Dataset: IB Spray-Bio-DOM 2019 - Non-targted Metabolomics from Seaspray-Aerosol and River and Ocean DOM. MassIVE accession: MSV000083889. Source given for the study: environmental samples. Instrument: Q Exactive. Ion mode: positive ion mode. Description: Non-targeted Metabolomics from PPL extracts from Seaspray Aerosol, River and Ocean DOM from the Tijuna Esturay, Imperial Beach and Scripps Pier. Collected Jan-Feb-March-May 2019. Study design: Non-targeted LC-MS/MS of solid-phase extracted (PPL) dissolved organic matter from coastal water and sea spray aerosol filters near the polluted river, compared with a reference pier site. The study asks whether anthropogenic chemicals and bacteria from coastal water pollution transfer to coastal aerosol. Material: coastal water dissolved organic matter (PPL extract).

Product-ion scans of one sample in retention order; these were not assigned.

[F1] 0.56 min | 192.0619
m/z:
82.0139; 86.9927; 100.0244; 105.0033; 110.0087; 118.0349; 128.0193; 146.0298; 151.0353
height:
3; 3; 15; 7; 10; 5; 100; 19; 5

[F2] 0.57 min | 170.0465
m/z:
83.0146; 87.9934; 100.0245; 101.0252; 105.0034; 106.0041; 111.0096; 118.0351; 119.0367; 124.0149; 128.0194; 129.0206; 146.0299; 147.0318; 152.0366; 165.0414
height:
3; 3; 4; 15; 3; 8; 6; 3; 9; 2; 18; 100; 6; 31; 4; 2

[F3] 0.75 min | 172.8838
m/z:
90.9035; 95.0495; 95.0859; 97.0078; 98.9844; 99.0033; 99.0441; 99.9798; 113.0600; 117.9906; 122.0194; 127.0755; 128.9508; 131.9298; 132.0039; 136.0012; 141.0066; 145.1012; 146.9617; 149.9406; 150.0145; 159.0175; 167.9510; 172.8838
height:
2; 1; 1; 1; 7; 3; 1; 1; 1; 16; 14; 1; 1; 1; 3; 23; 1; 1; 1; 4; 26; 2; 1; 100

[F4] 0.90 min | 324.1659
m/z:
82.0653; 84.0447; 85.0287; 87.0442; 88.0759; 94.0653; 95.0495; 97.0286; 98.0603; 99.0442; 102.0551; 104.1072; 110.0600; 111.0441; 113.0598; 115.0394; 116.0709; 121.0287; 127.0394; 128.0709; 130.0865; 144.1027; 146.0818; 155.0702; 160.0972; 178.1079; 204.1229; 230.1400; 242.1013; 256.1175; 260.1129; 274.1288; 288.1451; 292.1396; 306.1550; 307.1294
height:
5; 9; 7; 20; 8; 8; 8; 5; 16; 7; 7; 5; 5; 7; 6; 6; 9; 6; 7; 5; 73; 6; 13; 5; 22; 10; 7; 6; 6; 6; 6; 33; 7; 100; 44; 6

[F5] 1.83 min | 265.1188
m/z:
86.0968; 87.0443; 93.0698; 119.0859; 122.0714; 123.0797; 131.0857; 133.1015; 135.0808; 145.1014; 159.0808; 161.0961; 173.0958; 174.0788; 179.0824; 191.1063; 201.1024; 202.0864; 203.1188; 204.1016; 205.0992; 205.1222; 219.1137; 219.1384; 220.0969; 221.1281; 223.1096; 229.0987; 230.0814; 233.0924; 247.0706; 247.1091; 247.1467; 248.0916; 248.1294; 265.1203
height:
1; 2; 1; 1; 1; 2; 1; 1; 1; 1; 1; 1; 1; 1; 1; 1; 2; 1; 3; 1; 2; 1; 4; 1; 4; 4; 1; 5; 2; 1; 2; 23; 5; 6; 1; 100

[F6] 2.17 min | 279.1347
m/z:
87.0443; 95.0492; 99.0442; 105.0704; 116.0709; 119.0860; 124.0761; 128.0708; 136.0761; 145.1017; 146.0606; 149.0236; 151.0869; 162.0918; 190.0863; 201.1037; 202.1085; 216.1031; 217.0981; 217.1331; 218.1182; 219.1138; 233.0935; 233.1315; 234.1127; 235.1083; 235.1439; 243.1158; 244.0964; 247.1084; 251.1030; 261.0889; 261.1241; 261.1582; 262.1073; 279.1361
height:
1; 1; 1; 1; 5; 1; 1; 1; 3; 1; 3; 10; 1; 1; 1; 1; 1; 3; 1; 2; 1; 3; 1; 4; 2; 1; 2; 2; 1; 3; 1; 5; 18; 1; 5; 100

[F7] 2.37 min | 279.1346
m/z:
95.0495; 107.0858; 111.0446; 116.0711; 124.0761; 145.1013; 146.0604; 149.0236; 158.0820; 159.0835; 163.0871; 173.0960; 174.0918; 187.0750; 190.0866; 190.1230; 215.1061; 216.1028; 217.0989; 217.1351; 218.0817; 218.1183; 219.0769; 219.1154; 229.0982; 233.0925; 233.1325; 234.1125; 235.1447; 243.1124; 244.0972; 247.1082; 261.0878; 261.1242; 262.1080; 279.1361
height:
1; 1; 1; 2; 1; 1; 1; 11; 1; 1; 2; 2; 1; 1; 1; 1; 1; 2; 2; 2; 1; 1; 2; 2; 1; 1; 3; 2; 2; 1; 1; 6; 5; 17; 4; 100

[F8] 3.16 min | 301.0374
m/z:
86.0967; 89.0599; 93.0702; 95.0492; 98.0602; 107.0855; 109.0650; 113.0597; 119.0859; 125.0598; 133.0861; 133.1013; 135.0806; 137.0601; 147.0808; 149.0598; 151.0756; 159.0809; 161.0963; 163.0760; 177.0914; 191.0703; 191.1066; 201.0910; 219.0668; 219.1017; 237.0741; 238.1085; 247.0964; 265.1069; 266.1046; 283.1300; 283.1692; 284.1139; 284.1799; 301.0378
height:
3; 7; 3; 3; 3; 3; 5; 3; 3; 4; 3; 3; 3; 3; 3; 3; 4; 3; 3; 4; 4; 4; 4; 3; 3; 6; 5; 3; 3; 5; 3; 5; 3; 5; 5; 100

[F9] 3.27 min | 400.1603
m/z:
201.0916; 213.0912; 215.1074; 217.0864; 227.1068; 229.0868; 229.1224; 231.1014; 255.1015; 257.1174; 259.0966; 273.1128; 287.0919; 291.1227; 301.1081; 301.1439; 305.1030; 319.0813; 319.1184; 322.1302; 329.1021; 329.1392; 337.0915; 337.1295; 347.1128; 347.1504; 364.0990; 364.1413; 365.0860; 365.1243; 365.1618; 382.1140; 382.1516; 383.0960; 383.1350; 400.1647
height:
12; 14; 13; 12; 12; 13; 13; 14; 16; 20; 18; 29; 14; 19; 40; 15; 14; 17; 53; 12; 19; 14; 17; 34; 66; 22; 15; 12; 24; 100; 16; 13; 17; 12; 52; 54

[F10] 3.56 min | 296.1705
m/z:
84.0808; 87.0443; 89.0599; 103.0391; 103.0755; 107.0703; 121.0861; 131.0704; 133.0860; 147.0655; 162.1029; 163.0968; 165.1125; 175.0968; 177.1124; 178.0855; 191.0916; 207.1224; 218.0824; 224.0929; 232.0965; 232.1326; 234.1120; 236.0913; 250.1076; 250.1430; 251.1495; 260.0921; 260.1270; 264.0857; 269.1597; 278.1034; 278.1409; 278.1761; 279.1440
height:
2; 36; 48; 100; 7; 2; 3; 29; 21; 13; 24; 6; 4; 14; 15; 2; 11; 3; 2; 2; 4; 3; 4; 2; 5; 2; 7; 3; 3; 3; 13; 12; 8; 5; 23

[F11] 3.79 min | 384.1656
m/z:
95.0493; 99.0441; 173.0962; 187.1122; 201.0909; 203.1067; 215.1069; 229.1229; 241.1234; 243.1017; 257.1176; 259.1334; 274.1113; 275.1281; 285.1129; 302.1065; 303.1231; 306.0988; 306.1350; 313.1079; 320.1161; 321.1348; 331.1182; 331.1556; 338.1234; 348.1062; 348.1455; 349.0918; 349.1295; 349.1662; 366.1200; 366.1565; 366.1925; 367.1018; 367.1407; 384.1606
height:
22; 23; 20; 17; 16; 17; 26; 18; 18; 19; 38; 24; 18; 18; 37; 17; 61; 19; 18; 18; 32; 39; 55; 18; 24; 25; 30; 24; 100; 20; 45; 48; 19; 17; 77; 71

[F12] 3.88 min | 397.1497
m/z:
95.0496; 109.0651; 157.1020; 159.0806; 187.1123; 189.0908; 199.1121; 201.0911; 205.0861; 215.1071; 217.0869; 227.1074; 229.1226; 231.1013; 241.1225; 245.1184; 255.1023; 259.0952; 269.1176; 273.1129; 287.1288; 297.1120; 301.1087; 305.1400; 315.1235; 319.1233; 333.0986; 333.1354; 343.1192; 347.1228; 351.1489; 361.1284; 362.1269; 379.1466; 379.1879; 380.1337
height:
30; 33; 33; 31; 37; 41; 32; 31; 32; 36; 31; 45; 31; 30; 36; 33; 43; 31; 45; 49; 70; 35; 38; 34; 77; 32; 34; 87; 42; 33; 43; 78; 34; 100; 32; 47

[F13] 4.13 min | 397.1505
m/z:
109.0651; 161.0961; 173.0966; 185.0966; 189.0911; 199.1115; 201.0911; 203.1073; 213.0919; 215.1063; 227.1080; 229.1227; 231.1014; 241.0871; 241.1228; 245.1169; 255.1024; 259.0970; 269.1180; 273.1134; 287.1291; 297.1131; 301.1091; 315.1238; 315.1600; 319.1205; 333.1353; 343.1187; 347.1206; 351.1465; 361.1306; 361.1725; 362.1267; 365.1336; 379.1395; 380.1324
height:
33; 37; 46; 39; 40; 35; 34; 35; 35; 35; 52; 36; 34; 33; 46; 46; 38; 41; 53; 57; 69; 40; 42; 86; 32; 43; 94; 37; 32; 49; 79; 39; 31; 42; 100; 34

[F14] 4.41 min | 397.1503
m/z:
83.0494; 95.0493; 107.0856; 109.0650; 157.1016; 173.0961; 185.0963; 187.1120; 189.0912; 199.1126; 203.1073; 213.0924; 215.1077; 227.1074; 229.1224; 231.1019; 241.1230; 245.1174; 255.1024; 259.0959; 269.1179; 271.1333; 273.1132; 287.1285; 301.1084; 305.1408; 315.1234; 319.1206; 333.1354; 343.1200; 343.1490; 351.1483; 361.1302; 361.1660; 379.1391; 380.1361
height:
40; 37; 38; 42; 41; 49; 39; 44; 42; 41; 39; 39; 36; 54; 40; 42; 44; 43; 49; 39; 46; 37; 60; 61; 46; 35; 87; 51; 99; 42; 36; 57; 80; 50; 100; 36

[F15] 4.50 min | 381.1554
m/z:
95.0495; 109.0651; 145.1015; 157.1017; 161.0960; 171.1173; 183.1165; 187.1118; 199.1122; 201.0913; 211.1122; 213.1276; 215.1067; 229.0867; 229.1225; 239.1075; 243.1010; 243.1377; 253.1232; 255.1382; 257.1174; 271.1336; 275.1293; 285.1134; 289.1106; 289.1454; 299.1287; 303.1263; 317.1062; 317.1400; 321.1401; 327.1235; 335.1512; 345.1357; 349.1395; 363.1487
height:
27; 33; 28; 31; 28; 29; 30; 28; 30; 27; 30; 27; 36; 28; 52; 28; 30; 30; 34; 27; 55; 58; 31; 27; 29; 30; 59; 36; 26; 84; 37; 29; 39; 72; 67; 100

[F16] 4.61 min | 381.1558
m/z:
95.0492; 109.0649; 145.1015; 157.1016; 159.1174; 173.0965; 185.0966; 187.1119; 189.0912; 199.1122; 201.0914; 211.1128; 215.1068; 225.1277; 229.1223; 239.1075; 243.1013; 243.1377; 257.1169; 271.1332; 275.1292; 285.1136; 289.1459; 299.1286; 303.1256; 317.1072; 317.1401; 327.1235; 335.1510; 345.1347; 345.1715; 349.1386; 349.1795; 363.1480; 363.1876; 381.1599
height:
25; 29; 25; 31; 24; 28; 25; 33; 25; 24; 27; 25; 38; 26; 39; 26; 31; 27; 47; 51; 28; 33; 29; 54; 37; 28; 73; 27; 41; 62; 29; 48; 24; 83; 24; 100

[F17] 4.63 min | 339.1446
m/z:
105.0701; 109.0651; 123.0807; 127.0759; 145.1014; 147.0806; 157.1015; 159.0808; 159.1172; 161.0965; 171.1173; 173.0963; 175.1121; 177.0912; 187.1118; 191.1068; 201.0911; 201.1275; 203.1071; 215.1070; 219.1007; 229.1223; 231.1383; 233.1165; 243.1020; 247.1326; 257.1178; 261.1141; 275.1289; 285.1128; 293.1400; 303.1239; 303.1602; 307.1288; 321.1364; 322.1300
height:
29; 38; 31; 30; 39; 29; 35; 42; 36; 35; 35; 53; 30; 31; 47; 38; 44; 30; 33; 61; 32; 60; 31; 47; 32; 34; 53; 43; 91; 29; 56; 70; 36; 55; 100; 39

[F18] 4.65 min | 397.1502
m/z:
95.0494; 109.0649; 157.1017; 159.0810; 171.1171; 173.0966; 187.1122; 189.0914; 199.1120; 201.0912; 203.1068; 213.0915; 215.1068; 227.1075; 231.1025; 241.1230; 245.1174; 255.1017; 259.1339; 269.1178; 273.1130; 287.1289; 291.1240; 301.1082; 315.1238; 315.1598; 319.1200; 333.1346; 343.1543; 351.1459; 361.1290; 361.1670; 379.1363; 379.1808; 380.1336; 397.1524
height:
34; 45; 36; 36; 37; 36; 39; 33; 36; 34; 35; 36; 42; 50; 34; 44; 47; 43; 36; 37; 57; 58; 37; 51; 72; 42; 42; 100; 37; 40; 81; 44; 89; 46; 35; 51

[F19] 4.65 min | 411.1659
m/z:
86.0966; 95.0493; 109.0649; 161.0965; 173.0963; 185.0962; 189.0912; 199.1127; 201.0913; 203.1071; 215.1074; 227.1074; 231.1017; 241.1224; 245.1172; 255.1389; 259.1333; 269.1177; 273.1135; 283.1333; 287.1288; 301.1443; 305.1404; 311.1287; 315.1237; 329.1393; 333.1355; 347.1138; 347.1505; 357.1335; 365.1633; 375.1449; 379.1491; 393.1593; 394.1512; 411.1616
height:
35; 42; 37; 35; 38; 37; 43; 35; 39; 38; 43; 44; 39; 44; 36; 39; 35; 52; 40; 46; 57; 50; 38; 42; 59; 90; 51; 38; 90; 42; 36; 82; 39; 100; 52; 71

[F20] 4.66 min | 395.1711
m/z:
83.0494; 95.0494; 109.0650; 157.1013; 173.0959; 183.1172; 185.0958; 201.0913; 203.1061; 211.1122; 215.1072; 225.1282; 227.1083; 229.1221; 243.1017; 243.1385; 257.1173; 271.0982; 271.1335; 285.1137; 285.1492; 299.1293; 303.1256; 313.1441; 317.1399; 331.1219; 331.1564; 341.1396; 349.1270; 359.1133; 359.1508; 363.1186; 363.1567; 377.1291; 377.1661; 378.1597
height:
44; 42; 45; 55; 40; 45; 45; 55; 42; 54; 54; 42; 42; 44; 42; 52; 40; 47; 57; 41; 58; 52; 43; 85; 43; 88; 80; 53; 46; 40; 92; 84; 59; 100; 83; 49

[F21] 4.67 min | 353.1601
m/z:
105.0701; 109.0650; 119.0858; 145.1014; 147.0808; 157.1014; 159.1171; 161.0967; 171.1168; 173.0963; 177.0915; 187.0758; 187.1121; 189.0911; 201.0915; 201.1276; 203.1067; 215.1074; 229.0866; 229.1226; 233.1171; 243.1013; 243.1385; 257.1169; 261.1112; 271.1336; 275.1294; 289.1094; 289.1444; 307.1193; 307.1555; 317.1396; 321.1446; 335.1149; 335.1528; 336.1469
height:
31; 34; 32; 31; 37; 41; 35; 36; 32; 43; 29; 29; 50; 34; 39; 33; 39; 45; 35; 64; 33; 39; 53; 36; 41; 76; 44; 44; 83; 34; 50; 80; 45; 45; 100; 40

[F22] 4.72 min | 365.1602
m/z:
83.0495; 95.0494; 97.0649; 109.0651; 125.0599; 145.1015; 151.0756; 157.1016; 161.0966; 163.1122; 167.0705; 171.1167; 187.1118; 199.1119; 213.1279; 227.1070; 229.1222; 231.1016; 241.1228; 245.1170; 255.1013; 255.1382; 259.1339; 273.1137; 273.1495; 283.1338; 287.1302; 291.1228; 301.1106; 301.1448; 319.1194; 319.1563; 329.1397; 329.1760; 333.1448; 347.1530
height:
27; 29; 28; 31; 46; 29; 30; 32; 27; 45; 28; 28; 30; 36; 38; 38; 28; 32; 47; 34; 28; 41; 32; 38; 34; 47; 30; 41; 36; 77; 33; 58; 54; 44; 52; 100

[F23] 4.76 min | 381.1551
m/z:
95.0493; 107.0859; 109.0652; 145.1016; 157.1016; 171.1170; 173.0966; 177.0908; 185.1331; 187.1116; 201.0912; 203.1067; 213.1278; 215.1069; 229.1231; 243.1016; 243.1388; 253.1233; 257.1172; 271.1337; 275.1294; 285.1135; 289.1451; 299.1288; 299.1649; 303.1245; 317.1397; 321.1379; 331.1239; 335.1514; 345.1342; 345.1718; 349.1395; 349.1782; 363.1445; 381.1598
height:
30; 30; 28; 29; 30; 30; 36; 29; 28; 32; 37; 29; 35; 44; 61; 34; 36; 34; 57; 55; 41; 42; 36; 74; 32; 46; 79; 32; 28; 43; 76; 39; 63; 34; 100; 75

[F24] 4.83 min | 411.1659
m/z:
95.0494; 97.0650; 109.0649; 135.0807; 161.0966; 171.1171; 173.0965; 185.0964; 189.0906; 201.0924; 213.1279; 215.1075; 227.1072; 229.1234; 231.1021; 241.0876; 241.1227; 255.1022; 259.1326; 269.1178; 273.1129; 283.1336; 287.1291; 301.1090; 301.1445; 311.1284; 315.1236; 329.1394; 333.1357; 347.1505; 357.1337; 365.1629; 375.1422; 376.1425; 393.1557; 411.1629
height:
40; 36; 42; 39; 39; 34; 40; 36; 37; 38; 35; 43; 56; 38; 37; 34; 52; 44; 44; 45; 44; 43; 59; 35; 60; 39; 56; 80; 48; 84; 53; 36; 100; 36; 77; 78

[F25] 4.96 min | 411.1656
m/z:
109.0650; 123.0809; 125.0601; 157.1018; 171.1174; 173.0964; 175.0759; 199.1122; 203.1066; 213.0913; 215.1077; 227.1074; 229.1219; 241.1229; 245.1168; 255.1029; 255.1390; 259.1325; 269.1178; 273.1138; 283.1335; 287.1289; 297.1127; 301.1442; 311.1279; 315.1237; 329.1395; 333.1352; 347.1499; 357.1332; 365.1628; 375.1437; 379.1467; 393.1570; 394.1525; 411.1687
height:
52; 39; 36; 38; 40; 45; 36; 36; 37; 40; 47; 57; 40; 45; 50; 37; 45; 42; 48; 43; 57; 66; 38; 64; 37; 56; 74; 52; 89; 42; 41; 75; 40; 100; 45; 66

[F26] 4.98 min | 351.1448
m/z:
109.0651; 119.0856; 145.1015; 157.1016; 159.0807; 159.1172; 171.1169; 173.0965; 185.0964; 187.1123; 189.0911; 199.1123; 203.1069; 213.0919; 213.1280; 217.1223; 227.1073; 231.1006; 241.1227; 243.1387; 245.1172; 259.1324; 269.1181; 269.1542; 273.1143; 287.1292; 287.1650; 291.1266; 301.1158; 305.1404; 315.1239; 315.1606; 319.1291; 333.1363; 333.1725; 351.1469
height:
22; 24; 25; 30; 24; 26; 30; 27; 26; 29; 26; 32; 26; 25; 30; 29; 40; 24; 45; 23; 39; 37; 31; 29; 32; 70; 32; 26; 23; 50; 35; 37; 41; 72; 46; 100

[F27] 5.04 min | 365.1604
m/z:
83.0495; 109.0650; 123.0806; 145.1015; 157.1012; 161.0963; 167.0707; 171.1170; 173.0963; 185.0967; 187.1118; 199.1122; 213.0915; 213.1277; 215.1075; 217.1223; 227.1077; 241.1227; 245.1170; 255.1385; 259.1344; 269.1178; 273.1138; 273.1493; 283.1337; 287.1293; 301.1120; 301.1447; 319.1553; 329.1394; 329.1759; 333.1445; 347.1141; 347.1518; 347.1898; 365.1649
height:
25; 23; 22; 22; 25; 24; 23; 28; 31; 25; 24; 28; 23; 27; 26; 23; 25; 41; 25; 33; 31; 22; 26; 30; 39; 36; 26; 59; 45; 49; 25; 42; 22; 66; 25; 100

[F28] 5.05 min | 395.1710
m/z:
95.0493; 109.0650; 121.0649; 135.0807; 157.1015; 161.0966; 173.0965; 187.1120; 199.1122; 203.1070; 211.1125; 215.1073; 225.1276; 229.1226; 243.1019; 243.1381; 253.1231; 257.1179; 267.1385; 271.1336; 285.1131; 285.1491; 299.1288; 303.1252; 313.1440; 317.1399; 331.1195; 331.1551; 341.1394; 349.1290; 349.1676; 359.1502; 363.1563; 377.1233; 377.1627; 395.1755
height:
32; 33; 33; 36; 35; 34; 37; 35; 38; 37; 35; 38; 38; 41; 37; 41; 36; 50; 35; 60; 39; 56; 44; 32; 71; 45; 38; 94; 38; 41; 36; 84; 41; 36; 100; 97

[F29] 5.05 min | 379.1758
m/z:
95.0492; 109.0651; 135.0805; 147.0807; 157.1012; 171.1170; 183.1167; 187.1120; 199.1126; 213.1281; 215.1075; 227.1072; 241.1223; 245.1165; 255.1015; 255.1384; 269.1182; 269.1540; 273.1131; 283.1339; 287.1296; 297.1135; 297.1494; 301.1098; 301.1458; 315.1242; 315.1603; 325.1445; 333.1344; 333.1736; 343.1182; 343.1559; 347.1194; 347.1647; 361.1310; 361.1682
height:
40; 39; 40; 37; 44; 38; 46; 40; 44; 39; 40; 54; 49; 39; 45; 52; 52; 44; 41; 45; 51; 42; 68; 44; 45; 72; 88; 38; 55; 41; 41; 85; 41; 40; 67; 100

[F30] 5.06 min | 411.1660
m/z:
83.0495; 95.0493; 109.0650; 123.0807; 135.0808; 145.1016; 157.1013; 159.0807; 171.1176; 173.0961; 177.0910; 187.1121; 199.1124; 201.0914; 203.1065; 215.1071; 227.1071; 241.1235; 243.1382; 245.1167; 269.1179; 273.1134; 283.1335; 287.1288; 301.1083; 301.1445; 315.1234; 329.1391; 333.1350; 347.1502; 365.1606; 375.1427; 379.1483; 393.1561; 394.1521; 411.1619
height:
55; 57; 68; 53; 51; 49; 48; 52; 50; 52; 54; 50; 56; 56; 48; 62; 58; 71; 48; 56; 69; 57; 53; 89; 50; 84; 70; 96; 77; 93; 50; 100; 58; 98; 50; 88

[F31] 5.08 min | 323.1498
m/z:
109.0650; 119.0859; 124.0760; 133.1015; 145.1014; 147.0808; 157.1015; 159.1174; 161.0963; 171.1171; 173.0965; 173.1331; 175.1120; 187.1122; 189.0910; 189.1275; 199.1122; 203.1066; 213.1278; 217.0870; 217.1224; 231.1007; 231.1381; 241.1232; 245.1168; 259.1332; 263.1308; 277.1085; 277.1444; 287.1288; 287.1650; 291.1355; 305.1046; 305.1408; 305.1777; 323.1542
height:
22; 23; 24; 25; 30; 24; 28; 26; 32; 32; 26; 22; 27; 27; 27; 27; 36; 37; 26; 24; 48; 27; 33; 30; 44; 61; 25; 22; 45; 48; 29; 60; 27; 78; 28; 100

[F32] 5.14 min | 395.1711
m/z:
83.0494; 95.0493; 109.0650; 123.0806; 157.1016; 173.0965; 175.0757; 185.0962; 189.0915; 199.1121; 211.1123; 215.1072; 225.1279; 229.1221; 241.1234; 243.1009; 243.1380; 253.1233; 257.1169; 271.1341; 285.1494; 289.1449; 299.1289; 303.1252; 303.1608; 313.1442; 317.1408; 331.1202; 331.1559; 341.1390; 349.1669; 359.1503; 363.1552; 377.1236; 377.1624; 395.1755
height:
34; 34; 39; 32; 33; 37; 34; 33; 35; 34; 37; 40; 39; 46; 31; 33; 45; 36; 42; 57; 55; 35; 41; 34; 32; 67; 48; 37; 75; 41; 39; 81; 41; 32; 100; 93

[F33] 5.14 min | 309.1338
m/z:
97.0287; 109.0650; 119.0856; 133.1014; 145.1015; 147.0806; 151.0758; 157.1016; 159.0808; 159.1173; 161.0964; 171.1170; 173.0967; 175.1121; 185.0966; 187.1120; 189.0913; 199.1123; 201.1275; 203.1069; 217.0859; 217.1225; 221.1166; 231.1006; 231.1374; 245.1180; 245.1546; 249.1098; 263.1291; 273.1135; 273.1490; 277.1171; 277.1472; 291.1251; 291.1611; 309.1360
height:
29; 27; 34; 30; 31; 27; 26; 42; 26; 36; 39; 27; 28; 44; 32; 27; 35; 38; 26; 63; 27; 54; 26; 46; 26; 72; 33; 33; 64; 51; 29; 30; 30; 86; 46; 100

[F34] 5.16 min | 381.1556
m/z:
95.0494; 109.0650; 135.0808; 157.1014; 159.1171; 161.0965; 171.1173; 173.0964; 187.1121; 189.0913; 203.1066; 211.1124; 213.1280; 215.1071; 229.1225; 239.1076; 243.1011; 243.1381; 257.1181; 271.1340; 275.1286; 285.1133; 289.1446; 299.1289; 299.1648; 303.1251; 317.1394; 317.1758; 331.1252; 335.1499; 345.1339; 345.1712; 349.1390; 363.1468; 363.1843; 381.1599
height:
30; 39; 42; 36; 30; 31; 38; 37; 36; 32; 29; 32; 29; 42; 49; 32; 36; 37; 50; 56; 39; 31; 46; 58; 36; 46; 83; 32; 42; 57; 71; 43; 68; 100; 40; 91

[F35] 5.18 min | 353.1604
m/z:
95.0493; 99.0443; 105.0701; 107.0857; 109.0650; 119.0857; 145.1015; 157.1015; 159.0810; 159.1170; 161.0964; 171.1171; 173.0961; 185.1325; 187.1118; 189.0911; 201.0912; 201.1280; 215.1072; 219.1016; 229.1226; 233.1165; 243.1380; 247.1328; 257.1181; 261.1490; 271.1335; 275.1291; 289.1104; 289.1442; 299.1284; 307.1552; 317.1392; 335.1168; 335.1506; 353.1623
height:
28; 27; 28; 29; 27; 29; 34; 35; 30; 28; 33; 27; 35; 30; 44; 31; 33; 33; 40; 28; 50; 29; 51; 37; 39; 32; 61; 48; 33; 81; 32; 48; 96; 33; 100; 87

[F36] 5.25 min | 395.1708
m/z:
109.0650; 119.0857; 147.0807; 157.1014; 159.0807; 173.0964; 185.0965; 187.1122; 199.1122; 201.0913; 203.1069; 211.1130; 213.1274; 215.1072; 225.1275; 229.1221; 243.1018; 243.1383; 253.1235; 257.1182; 257.1538; 271.1334; 285.1492; 289.1440; 299.1282; 303.1248; 313.1441; 317.1396; 331.1194; 331.1551; 341.1390; 349.1670; 359.1503; 363.1541; 377.1620; 395.1744
height:
40; 33; 29; 34; 31; 33; 31; 31; 29; 30; 31; 35; 30; 37; 34; 47; 30; 39; 31; 39; 30; 54; 53; 31; 48; 32; 66; 46; 30; 92; 37; 39; 70; 35; 100; 90

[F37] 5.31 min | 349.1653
m/z:
109.0650; 125.0599; 143.0855; 145.1014; 151.0757; 157.1014; 159.1171; 161.0965; 169.1016; 171.1169; 173.0962; 183.1171; 187.1116; 189.1276; 197.1330; 199.1122; 211.1125; 215.1062; 225.1279; 229.1223; 243.1004; 243.1378; 257.1185; 257.1540; 267.1385; 271.1338; 285.1138; 285.1491; 289.1448; 303.1236; 303.1605; 313.1443; 317.1494; 331.1200; 331.1557; 349.1702
height:
24; 23; 22; 23; 45; 31; 23; 22; 22; 26; 27; 23; 24; 23; 24; 23; 23; 26; 27; 31; 22; 34; 28; 30; 22; 30; 26; 52; 23; 27; 45; 37; 23; 23; 67; 100

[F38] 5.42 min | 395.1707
m/z:
95.0493; 109.0648; 119.0856; 151.0757; 157.1018; 161.0963; 171.1172; 173.0962; 187.1116; 189.0911; 211.1126; 215.1075; 225.1277; 229.1224; 231.1021; 239.1071; 243.1382; 253.1231; 257.1172; 257.1539; 267.1383; 271.1336; 285.1136; 285.1492; 289.1446; 299.1283; 303.1600; 313.1442; 317.1396; 331.1547; 341.1390; 349.1662; 359.1497; 363.1555; 377.1600; 395.1739
height:
35; 41; 32; 33; 35; 34; 32; 40; 31; 31; 33; 42; 33; 38; 32; 31; 44; 35; 37; 30; 32; 53; 31; 55; 30; 46; 30; 72; 57; 93; 37; 53; 79; 37; 100; 88

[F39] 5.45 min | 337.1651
m/z:
107.0857; 109.0650; 119.0857; 121.1015; 133.1013; 139.1120; 145.1013; 157.1012; 159.1170; 161.0964; 171.1172; 173.0964; 175.1121; 185.1329; 187.1122; 189.0912; 199.1120; 203.1068; 213.1280; 217.1223; 227.1072; 231.1017; 231.1380; 245.1161; 245.1539; 255.1386; 259.0977; 259.1335; 273.1142; 273.1492; 291.1236; 291.1599; 301.1442; 319.1184; 319.1552; 337.1683
height:
31; 31; 30; 41; 30; 35; 35; 34; 31; 32; 39; 34; 30; 31; 31; 32; 33; 37; 35; 42; 30; 42; 43; 36; 33; 37; 30; 41; 30; 67; 39; 46; 71; 49; 100; 95

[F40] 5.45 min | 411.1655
m/z:
95.0493; 107.0856; 109.0651; 123.0806; 145.1016; 147.0804; 157.1015; 159.0804; 161.0964; 173.0963; 187.1123; 189.0907; 199.1121; 201.0919; 213.1276; 225.1284; 227.1073; 229.1224; 241.1232; 245.1174; 259.1322; 269.1180; 273.1127; 283.1332; 287.1282; 301.1444; 315.1232; 329.1388; 329.1752; 333.1345; 347.1498; 357.1319; 361.1270; 365.1611; 375.1416; 393.1520
height:
41; 42; 47; 45; 41; 44; 41; 39; 46; 40; 40; 43; 38; 46; 43; 41; 52; 42; 51; 40; 43; 61; 50; 49; 73; 61; 70; 74; 42; 64; 100; 39; 40; 51; 72; 93
